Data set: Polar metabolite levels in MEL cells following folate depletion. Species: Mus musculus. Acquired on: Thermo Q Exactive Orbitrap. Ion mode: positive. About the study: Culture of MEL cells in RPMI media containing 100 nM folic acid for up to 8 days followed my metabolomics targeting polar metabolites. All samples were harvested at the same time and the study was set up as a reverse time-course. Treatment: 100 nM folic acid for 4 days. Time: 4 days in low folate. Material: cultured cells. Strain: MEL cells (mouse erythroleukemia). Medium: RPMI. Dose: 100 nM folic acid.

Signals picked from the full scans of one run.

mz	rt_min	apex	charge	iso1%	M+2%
375.139	11.41	5.6e4	-	-	-
430.098	11.43	1.8e5	-	-	-
362.119	11.45	5.5e5	1	12	-
449.077	11.45	2.6e5	1	14	5
140.995	11.45	2.1e5	-	-	-
543.049	11.45	1.1e5	-	-	-
156.990	11.45	9.1e4	-	-	-
222.108	11.45	7.3e4	-	-	-
199.032	11.45	6.0e4	-	-	-
709.515	11.45	5.9e4	-	-	-
340.010	11.45	5.8e4	-	-	-
397.096	11.47	1.3e5	1	11	-
453.084	11.47	8.3e4	-	-	-
537.099	11.47	8.2e4	-	-	-
204.027	11.49	1.3e5	-	-	-
208.982	11.49	1.2e5	-	-	-
243.072	11.49	9.4e4	-	-	-
248.076	11.49	7.7e4	-	-	-
126.055	11.49	7.1e4	-	-	-
334.035	11.51	3.2e5	1	11	-
351.068	11.51	1.7e5	-	-	-
484.276	11.53	6.1e5	1	25	5
277.103	11.53	5.6e5	1	11	-
404.025	11.53	4.4e5	1	8	-
324.216	11.53	1.0e5	-	-	-
206.113	11.53	7.4e4	-	-	-
492.062	11.55	1.0e5	-	-	-
262.139	11.57	1.3e5	-	-	-
340.080	11.57	8.6e4	-	-	-
83.060	11.57	6.0e4	-	-	-
336.140	11.59	2.1e5	-	-	-
313.064	11.59	8.5e4	-	-	-
263.087	11.61	4.0e5	1	11	-
291.082	11.61	2.1e5	1	14	-
206.152	11.61	1.3e5	2	23	-
150.112	11.61	8.1e4	-	-	-
204.147	11.61	6.7e4	-	-	-
290.146	11.63	5.0e5	1	10	-
330.073	11.65	1.5e5	1	8	-
142.948	11.65	1.1e5	-	-	-
252.993	11.65	6.0e4	-	-	-
433.113	11.69	3.6e5	1	15	-
645.131	11.69	1.1e5	-	-	-
360.140	11.69	7.7e4	-	-	-
434.097	11.69	7.1e4	-	-	-
128.953	11.69	6.7e4	-	-	-
112.050	11.69	6.2e4	-	-	-
520.100	11.76	6.6e4	-	-	-
505.943	11.78	1.3e5	-	-	-
290.098	11.80	1.9e5	1	13	-
112.050	11.80	1.6e5	-	-	-
506.993	11.80	1.0e5	-	-	-
449.986	11.80	8.1e4	-	-	-
511.946	11.80	6.8e4	1	17	-
308.109	11.80	5.4e4	-	-	-
371.265	11.82	1.8e5	1	16	-
308.064	11.82	9.2e4	-	-	-
344.108	11.84	3.3e5	1	16	-
746.098	11.84	2.2e5	1	34	-
745.200	11.84	1.0e5	1	45	-
257.233	11.84	9.0e4	-	-	-
188.176	11.84	6.0e4	-	-	-
180.087	11.88	4.7e5	-	-	-
162.076	11.88	3.0e5	-	-	-
388.030	11.88	2.9e5	1	12	-
613.198	11.88	2.8e5	-	-	-
168.990	11.88	2.5e5	-	-	-
234.077	11.88	2.4e5	-	-	-
238.038	11.88	1.9e5	-	-	-
657.122	11.88	1.8e5	1	24	-
89.107	11.88	1.2e5	-	-	-
150.979	11.88	1.0e5	-	-	-
326.056	11.88	1.0e5	-	-	-
612.126	11.88	7.9e4	-	-	-
172.097	11.88	6.6e4	-	-	-
184.133	11.88	6.0e4	-	-	-
308.584	11.90	3.8e5	2	19	-
454.096	11.90	3.8e5	1	15	-
308.082	11.90	3.8e5	1	19	-
262.050	11.90	3.1e5	-	-	-
484.116	11.90	2.0e5	1	31	7
399.144	11.90	1.3e5	-	-	-
250.051	11.90	1.2e5	-	-	-
373.104	11.90	7.1e4	-	-	-
651.112	11.92	2.9e5	1	22	-
638.143	11.92	1.9e5	-	-	-
669.078	11.92	1.1e5	-	-	-
129.138	11.92	7.6e4	-	-	-
245.233	11.92	5.8e4	-	-	-
70.571	11.92	5.7e4	-	-	-
112.087	11.92	5.4e4	-	-	-
306.075	11.92	5.4e4	-	-	-
232.092	11.96	6.1e4	-	-	-
259.092	11.98	1.4e5	1	8	-
590.089	12.00	5.3e5	1	20	-
375.223	12.00	1.3e5	-	-	-
556.137	12.00	1.0e5	-	-	-
298.187	12.00	7.9e4	-	-	-
259.021	12.03	2.4e5	-	-	-
465.981	12.03	1.9e5	1	9	-
152.057	12.03	5.4e4	-	-	-
277.031	12.05	1.3e5	-	-	-
188.115	12.07	1.1e5	-	-	-
325.043	12.09	8.9e4	-	-	-
253.102	12.09	8.4e4	-	-	-
380.075	12.09	6.8e4	-	-	-
506.959	12.11	6.3e5	-	-	-
243.026	12.11	3.7e5	-	-	-
245.076	12.11	1.9e5	-	-	-
528.925	12.11	1.2e5	-	-	-
528.941	12.11	8.6e4	-	-	-
419.035	12.11	6.5e4	-	-	-
170.117	12.11	6.4e4	-	-	-
136.022	12.11	6.2e4	-	-	-
238.180	12.11	5.6e4	-	-	-
207.005	12.11	5.3e4	-	-	-
383.399	12.13	7.0e5	-	-	-
405.009	12.13	2.9e5	1	9	-
522.923	12.13	2.2e5	1	16	-
520.970	12.13	1.8e5	1	26	23
316.284	12.13	7.2e4	-	-	-
563.949	12.15	6.3e5	1	12	-
422.035	12.15	5.7e5	1	10	-
276.195	12.15	5.6e5	-	-	-
149.023	12.15	4.3e5	-	-	-
416.985	12.15	3.9e5	1	7	-
524.955	12.15	3.4e5	1	18	13
139.018	12.15	2.3e5	-	-	-
225.016	12.15	2.0e5	-	-	-
97.029	12.15	1.9e5	-	-	-
968.943	12.15	1.9e5	-	-	-
97.027	12.15	1.5e5	-	-	-
540.933	12.15	1.3e5	1	8	-
530.033	12.15	1.1e5	1	12	-
578.925	12.15	1.1e5	-	-	-
990.916	12.15	9.4e4	-	-	-
537.898	12.15	8.9e4	-	-	-
561.968	12.15	7.6e4	-	-	-
344.206	12.15	7.1e4	-	-	-
406.091	12.15	6.7e4	-	-	-
564.997	12.15	6.0e4	-	-	-
604.922	12.15	5.8e4	-	-	-
417.969	12.19	6.9e5	1	8	14
239.139	12.19	5.0e5	1	19	-
824.971	12.19	3.5e5	1	19	-
384.403	12.19	1.9e5	1	17	-
846.944	12.19	1.2e5	-	-	-
358.029	12.19	1.2e5	-	-	-
229.199	12.19	1.2e5	-	-	-
127.039	12.19	1.1e5	-	-	-
502.040	12.19	1.0e5	-	-	-
400.970	12.19	9.8e4	-	-	-
439.938	12.19	7.3e4	-	-	-
386.061	12.19	7.1e4	-	-	-
340.268	12.19	7.0e4	-	-	-
621.939	12.19	6.9e4	-	-	-
466.013	12.19	5.3e4	-	-	-
340.019	12.21	1.2e5	-	-	-
292.982	12.23	2.9e5	-	-	-
434.996	12.23	1.3e5	-	-	-
176.994	12.23	8.8e4	-	-	-
680.998	12.23	7.7e4	-	-	-
218.974	12.23	7.1e4	-	-	-
278.032	12.23	6.5e4	-	-	-
338.039	12.23	6.2e4	-	-	-
98.984	12.23	5.7e4	-	-	-
228.123	12.23	5.7e4	-	-	-
365.049	12.25	6.2e4	-	-	-
362.985	12.27	4.0e5	1	7	-
193.034	12.27	1.4e5	-	-	-
360.068	12.27	1.4e5	-	-	-
698.971	12.27	1.1e5	-	-	-
175.024	12.27	8.7e4	-	-	-
313.034	12.27	7.8e4	-	-	-
147.029	12.27	7.7e4	-	-	-
314.963	12.27	7.6e4	-	-	-
266.966	12.27	6.1e4	-	-	-
272.007	12.29	2.0e5	1	5	-
289.980	12.29	6.4e4	-	-	-
256.030	12.31	5.5e5	1	12	14
297.056	12.31	3.5e5	1	13	13
230.990	12.31	1.8e5	-	-	-
274.040	12.31	1.2e5	-	-	-
139.002	12.31	1.1e5	-	-	-
142.938	12.31	5.4e4	-	-	-
364.202	12.32	1.7e5	2	48	-
236.998	12.34	1.1e5	-	-	-
384.077	12.38	8.7e4	-	-	-
353.003	12.40	4.9e5	1	8	-
371.013	12.40	4.3e5	1	9	-
392.995	12.40	6.1e4	-	-	-
130.086	12.42	5.3e4	-	-	-
606.084	12.46	4.7e5	1	19	-
505.975	12.46	2.8e5	-	-	-
404.025	12.46	2.8e5	-	-	-
521.938	12.46	2.1e5	-	-	-
112.051	12.46	1.5e5	-	-	-
507.961	12.46	1.5e5	1	15	-
522.988	12.46	1.4e5	1	20	-
464.081	12.46	8.2e4	-	-	-
546.987	12.46	7.2e4	-	-	-
562.964	12.46	6.0e4	-	-	-
543.958	12.46	6.0e4	-	-	-
628.066	12.46	5.4e4	-	-	-
527.956	12.48	7.6e4	-	-	-
214.647	12.50	1.3e5	2	19	-
185.128	12.54	1.6e5	-	-	-
527.941	12.54	6.1e4	-	-	-
543.920	12.54	5.6e4	-	-	-
324.059	12.54	5.6e4	-	-	-
369.249	12.56	5.7e5	1	20	4
744.497	12.62	7.3e4	-	-	-
172.133	12.66	3.4e5	-	-	-
202.647	12.66	2.2e5	-	-	-
744.771	12.66	1.5e5	-	-	-
744.589	12.66	1.4e5	-	-	-
744.680	12.66	9.9e4	-	-	-
116.071	12.69	6.3e5	1	5	-
133.097	12.69	4.1e5	-	-	-
115.087	12.69	1.6e5	-	-	-
404.286	12.69	1.1e5	1	10	-
157.170	12.69	8.6e4	-	-	-
744.952	12.69	8.2e4	-	-	-
424.102	12.71	9.1e4	-	-	-
407.985	12.73	2.5e5	1	4	-
453.955	12.73	6.5e4	1	15	-
390.959	12.77	7.1e5	1	8	-
179.128	12.77	4.6e5	2	17	-
412.941	12.77	1.7e5	1	11	-
213.016	12.77	6.9e4	-	-	-
330.072	12.79	8.1e4	-	-	-
434.923	12.79	6.6e4	-	-	-
274.971	12.81	7.5e4	-	-	-
988.586	12.85	6.4e4	-	-	-
340.063	12.89	3.6e5	1	10	-
189.134	12.89	2.0e5	-	-	-
234.077	12.89	8.6e4	-	-	-
344.031	12.93	5.9e4	-	-	-
328.057	12.95	3.3e5	1	12	-
548.965	12.97	8.0e4	1	35	-
309.079	12.99	7.5e4	-	-	-
243.157	13.01	2.6e5	2	24	-
988.585	13.01	1.1e5	-	-	-
988.525	13.01	7.8e4	-	-	-
177.033	13.01	5.7e4	-	-	-
526.997	13.05	4.0e5	-	-	-
372.035	13.10	1.9e5	-	-	-
546.967	13.10	1.6e5	-	-	-
547.965	13.10	1.1e5	-	-	-
127.061	13.10	9.5e4	-	-	-
405.009	13.10	3.1e5	1	11	-
563.977	13.12	4.9e5	1	22	14
561.944	13.12	4.0e5	1	14	-
598.068	13.12	3.7e5	1	16	-
586.993	13.12	1.9e5	1	26	-
562.993	13.12	1.6e5	-	-	-
583.926	13.12	1.2e5	-	-	-
364.065	13.12	8.2e4	-	-	-
603.023	13.12	7.4e4	-	-	-
583.962	13.12	5.5e4	-	-	-
581.041	13.12	5.5e4	-	-	-
262.050	13.12	5.4e4	-	-	-
545.981	13.13	4.0e5	1	12	-
422.035	13.13	1.1e5	-	-	-
545.966	13.15	5.0e5	-	-	-
444.031	13.15	3.3e5	1	13	-
567.961	13.15	1.2e5	-	-	-
246.060	13.15	8.1e4	-	-	-
152.057	13.17	1.5e5	-	-	-
257.153	13.22	1.3e5	-	-	-
405.969	13.22	7.1e4	-	-	-
477.062	13.27	2.1e5	1	16	-
499.045	13.30	5.6e4	-	-	-
247.093	13.32	1.2e5	-	-	-
779.244	13.32	1.1e5	-	-	-
659.670	13.32	1.1e5	-	-	-
780.064	13.32	8.6e4	-	-	-
952.632	13.32	8.4e4	-	-	-
499.986	13.32	7.3e4	-	-	-
779.608	13.34	5.3e5	-	-	-
714.976	13.34	5.0e5	-	-	-
779.517	13.34	4.9e5	-	-	-
779.700	13.34	4.9e5	-	-	-
779.426	13.34	4.7e5	-	-	-
715.059	13.34	3.1e5	-	-	-
714.392	13.34	3.0e5	-	-	-
857.469	13.34	1.9e5	-	-	-
659.748	13.34	1.4e5	-	-	-
659.823	13.34	1.2e5	-	-	-
659.978	13.34	1.2e5	-	-	-
714.310	13.34	1.1e5	-	-	-
247.166	13.34	9.3e4	-	-	-
151.096	13.34	8.6e4	-	-	-
368.082	13.34	6.4e4	-	-	-
779.882	13.37	2.4e5	-	-	-
857.369	13.37	1.7e5	-	-	-
952.743	13.37	5.4e4	-	-	-
714.475	13.42	6.0e5	-	-	-
715.226	13.42	9.7e4	-	-	-
256.100	13.42	7.3e4	-	-	-
272.112	13.42	5.7e4	-	-	-
857.569	13.44	2.0e5	-	-	-
952.520	13.44	8.3e4	-	-	-
197.017	13.44	7.3e4	-	-	-
245.222	13.44	5.3e4	-	-	-
714.892	13.47	7.0e5	-	-	-
779.335	13.49	3.2e5	-	-	-
779.973	13.49	2.2e5	-	-	-
857.669	13.49	1.6e5	-	-	-
217.191	13.49	8.4e4	-	-	-
711.054	13.49	5.9e4	-	-	-
779.791	13.52	3.0e5	-	-	-
167.154	13.52	2.7e5	-	-	-
715.143	13.52	1.7e5	-	-	-
835.417	13.52	8.6e4	-	-	-
660.055	13.52	7.4e4	-	-	-
142.948	13.52	7.2e4	-	-	-
87.092	13.52	7.0e4	-	-	-
952.407	13.52	6.7e4	-	-	-
881.493	13.52	6.6e4	-	-	-
835.255	13.52	6.5e4	-	-	-
255.097	13.54	6.4e5	-	-	-
659.901	13.54	1.4e5	-	-	-
835.363	13.54	1.4e5	-	-	-
933.464	13.54	1.4e5	-	-	-
991.807	13.54	1.3e5	-	-	-
714.309	13.54	1.1e5	-	-	-
933.523	13.54	1.1e5	-	-	-
991.930	13.54	8.7e4	-	-	-
203.183	13.54	6.1e4	-	-	-
991.617	13.59	1.1e5	-	-	-
89.107	13.62	1.0e5	-	-	-
881.825	13.62	9.1e4	-	-	-
186.124	13.62	7.5e4	-	-	-
290.123	13.62	1.3e5	-	-	-
146.980	13.64	5.1e5	-	-	-
835.309	13.64	1.6e5	-	-	-
212.212	13.64	1.6e5	-	-	-
991.679	13.64	1.4e5	-	-	-
793.443	13.64	1.3e5	-	-	-
933.288	13.64	1.2e5	-	-	-
933.581	13.64	1.2e5	-	-	-
171.185	13.64	1.0e5	-	-	-
755.852	13.64	7.8e4	-	-	-
216.632	13.64	7.0e4	-	-	-
952.521	13.64	6.1e4	-	-	-
881.661	13.67	1.3e5	-	-	-
793.644	13.67	1.2e5	-	-	-
881.548	13.67	1.0e5	-	-	-
991.490	13.69	9.5e4	-	-	-
247.184	13.72	4.0e5	-	-	-
835.257	13.72	1.7e5	-	-	-
857.267	13.72	1.6e5	-	-	-
539.993	13.72	1.0e5	1	9	-
991.429	13.72	7.1e4	-	-	-
933.403	13.74	1.5e5	-	-	-
145.985	13.74	6.3e4	-	-	-
130.086	13.77	5.8e5	-	-	-
933.346	13.77	1.8e5	-	-	-
218.186	13.77	1.8e5	-	-	-
84.081	13.77	9.3e4	-	-	-
835.311	13.77	8.6e4	-	-	-
199.091	13.77	8.4e4	-	-	-
135.088	13.77	7.3e4	-	-	-
177.109	13.77	6.6e4	-	-	-
233.914	13.77	5.5e4	-	-	-
154.124	13.79	2.2e5	-	-	-
933.521	13.79	1.4e5	-	-	-
128.071	13.79	1.3e5	-	-	-
793.595	13.79	1.3e5	-	-	-
90.095	13.79	9.9e4	-	-	-
154.130	13.79	6.5e4	-	-	-
149.013	13.79	6.5e4	-	-	-
991.867	13.82	1.3e5	-	-	-
186.196	13.82	1.3e5	-	-	-
991.931	13.82	1.1e5	-	-	-
755.945	13.82	7.7e4	-	-	-
835.362	13.82	7.2e4	-	-	-
184.181	13.84	4.2e5	-	-	-
141.139	13.84	2.2e5	-	-	-
755.852	13.84	1.5e5	-	-	-
933.226	13.84	6.8e4	-	-	-
933.578	13.87	7.6e4	-	-	-
714.310	13.92	6.6e4	-	-	-
536.008	13.92	5.5e4	-	-	-
991.680	13.97	9.7e4	-	-	-
793.495	13.97	9.0e4	-	-	-
659.747	13.97	8.6e4	-	-	-
779.246	13.97	7.4e4	-	-	-
835.205	13.99	8.6e4	-	-	-
558.003	13.99	7.0e4	-	-	-
185.184	13.99	6.0e4	-	-	-
198.001	13.99	5.6e4	-	-	-
779.972	14.02	8.6e4	-	-	-
779.335	14.09	1.5e5	-	-	-
290.268	14.09	8.4e4	-	-	-
162.929	14.09	7.1e4	-	-	-
933.108	14.09	6.0e4	-	-	-
933.581	14.12	1.1e5	-	-	-
144.927	14.12	9.9e4	-	-	-
